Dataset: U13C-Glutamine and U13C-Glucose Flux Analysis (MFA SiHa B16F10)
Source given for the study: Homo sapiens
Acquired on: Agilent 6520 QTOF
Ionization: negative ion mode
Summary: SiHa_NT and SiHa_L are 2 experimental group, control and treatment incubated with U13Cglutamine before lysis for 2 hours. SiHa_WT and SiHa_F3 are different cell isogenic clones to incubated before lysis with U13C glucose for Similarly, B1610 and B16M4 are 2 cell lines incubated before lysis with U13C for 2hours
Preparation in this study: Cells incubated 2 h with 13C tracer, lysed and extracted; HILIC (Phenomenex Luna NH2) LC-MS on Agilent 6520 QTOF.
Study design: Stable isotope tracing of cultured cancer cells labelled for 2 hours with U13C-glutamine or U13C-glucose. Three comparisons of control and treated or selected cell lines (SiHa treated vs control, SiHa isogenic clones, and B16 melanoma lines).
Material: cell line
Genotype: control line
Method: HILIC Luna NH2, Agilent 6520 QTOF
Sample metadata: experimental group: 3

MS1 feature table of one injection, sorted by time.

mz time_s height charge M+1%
307.955 588 1.1e3 - -
405.973 588 1.1e3 - -
421.096 588 1.1e3 - -
148.990 589 3.5e3 - -
309.084 589 2.9e3 - -
272.984 589 2.3e3 - -
285.103 589 2.3e3 - -
236.061 589 2.0e3 - -
238.067 589 1.3e3 - -
229.978 589 1.2e3 - -
408.983 589 1.2e3 - -
303.070 589 1.1e3 - -
120.038 590 3.5e3 - -
283.091 590 3.5e3 - -
1013.037 590 2.6e3 - -
1010.026 590 2.0e3 - -
192.997 590 1.7e3 - -
306.007 590 1.5e3 - -
299.047 591 3.2e3 - -
524.295 591 2.2e3 1 43
302.999 591 2.2e3 - -
337.083 591 1.9e3 - -
253.048 591 1.8e3 - -
283.988 591 1.7e3 - -
252.085 591 1.7e3 - -
311.084 591 1.6e3 - -
135.044 591 1.6e3 - -
307.114 591 1.3e3 - -
390.109 591 1.2e3 - -
334.060 592 2.6e3 - -
225.084 592 2.1e3 - -
291.098 592 2.1e3 - -
228.038 592 2.0e3 - -
288.075 592 1.9e3 - -
182.050 592 1.8e3 - -
340.095 592 1.8e3 - -
383.114 592 1.6e3 - -
89.024 592 1.2e3 - -
523.283 592 1.1e3 - -
176.079 592 1.1e3 - -
294.083 593 1.7e3 - -
421.101 593 1.2e3 - -
114.024 594 2.1e3 - -
149.054 594 1.9e3 - -
290.075 594 1.4e3 - -
522.281 595 2.9e3 - -
279.066 595 2.9e3 - -
116.034 595 2.3e3 - -
195.052 595 2.3e3 - -
161.994 595 1.7e3 - -
281.080 595 1.4e3 - -
288.985 596 3.1e3 - -
272.988 596 2.7e3 - -
290.996 596 1.6e3 - -
92.034 596 1.5e3 - -
242.080 596 1.2e3 - -
316.118 597 3.0e3 - -
334.054 597 2.8e3 - -
116.069 597 2.2e3 - -
408.079 597 1.9e3 - -
269.977 597 1.7e3 - -
405.071 597 1.5e3 - -
333.064 597 1.2e3 - -
319.130 598 3.8e3 - -
130.051 598 2.0e3 - -
274.044 598 1.8e3 - -
129.018 598 1.4e3 - -
318.134 600 1.4e3 - -
144.031 600 1.4e3 - -
419.094 600 1.3e3 - -
217.033 601 3.4e3 - -
423.104 601 2.0e3 - -
226.087 602 3.1e3 - -
255.084 603 2.0e3 - -
304.069 603 2.0e3 - -
88.041 604 2.9e3 - -
452.177 605 3.0e3 - -
272.006 605 1.7e3 - -
465.168 605 1.5e3 - -
164.037 605 1.2e3 - -
388.133 605 1.1e3 - -
232.922 607 1.2e3 - -
804.605 608 3.5e3 - -
400.054 608 2.6e3 - -
137.035 608 2.2e3 - -
439.165 608 2.1e3 - -
296.080 608 1.5e3 - -
274.051 609 1.4e3 - -
966.997 610 2.2e3 - -
273.995 610 1.2e3 - -
880.021 611 1.2e3 - -
216.085 612 3.7e3 - -
129.040 612 2.5e3 - -
805.611 612 1.8e3 - -
211.070 612 1.2e3 - -
331.110 613 2.1e3 - -
345.095 614 1.8e3 - -
844.605 614 1.1e3 - -
227.201 615 1.7e3 - -
405.159 616 2.4e3 - -
